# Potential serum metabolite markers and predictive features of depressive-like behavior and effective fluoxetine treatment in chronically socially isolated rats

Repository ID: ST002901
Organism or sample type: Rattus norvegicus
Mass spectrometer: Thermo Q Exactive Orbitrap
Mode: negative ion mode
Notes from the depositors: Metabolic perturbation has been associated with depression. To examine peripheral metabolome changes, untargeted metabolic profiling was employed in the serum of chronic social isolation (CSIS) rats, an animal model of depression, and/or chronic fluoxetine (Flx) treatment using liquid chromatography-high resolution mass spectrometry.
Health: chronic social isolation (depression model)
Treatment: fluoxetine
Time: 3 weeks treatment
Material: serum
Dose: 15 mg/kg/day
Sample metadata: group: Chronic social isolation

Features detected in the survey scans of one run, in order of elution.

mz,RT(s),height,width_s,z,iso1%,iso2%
136.8928,220,8.2e4,10,-,-,-
317.0683,220,8.1e4,13,-,-,-
160.9923,223,1.4e5,16,-,-,-
162.8950,223,8.5e4,10,-,-,-
138.0320,223,3.0e4,19,-,-,-
69.0094,223,2.4e4,10,-,-,-
185.0229,226,5.1e5,13,-,-,-
187.0200,226,1.4e5,13,-,-,-
197.8086,226,1.1e5,10,-,-,-
195.8115,226,9.6e4,13,-,-,-
301.9586,226,6.7e4,13,-,-,-
289.0023,226,5.7e4,19,-,-,-
181.0185,226,5.5e4,23,-,-,-
135.0312,226,4.1e4,26,-,-,-
292.0868,226,2.6e4,32,-,-,-
239.0775,230,3.2e5,16,-,-,-
92.0351,230,3.0e5,72,-,-,-
230.0130,230,2.4e5,26,1,12,-
208.0329,230,2.4e5,13,-,-,-
116.0367,230,1.6e5,16,-,-,-
257.0781,230,1.1e5,13,-,-,-
74.0249,230,8.5e4,13,-,-,-
269.0878,230,8.4e4,13,-,-,-
136.8643,230,5.9e4,32,-,-,-
199.8057,230,5.8e4,13,-,-,-
144.0677,230,5.3e4,26,-,-,-
98.0257,230,4.8e4,19,-,-,-
266.0878,230,3.9e4,13,-,-,-
190.0187,230,3.6e4,13,-,-,-
297.1188,230,3.5e4,13,-,-,-
233.0126,230,2.8e4,23,-,-,-
307.1397,230,2.8e4,13,-,-,-
84.0459,230,2.6e4,16,-,-,-
308.1171,230,2.6e4,32,-,-,-
104.0365,230,2.2e4,13,-,-,-
207.0515,230,1.9e4,19,-,-,-
275.1134,230,1.9e4,23,-,-,-
275.0707,230,1.8e4,13,-,-,-
161.0272,230,1.7e4,23,-,-,-
260.0231,230,1.6e4,22,-,-,-
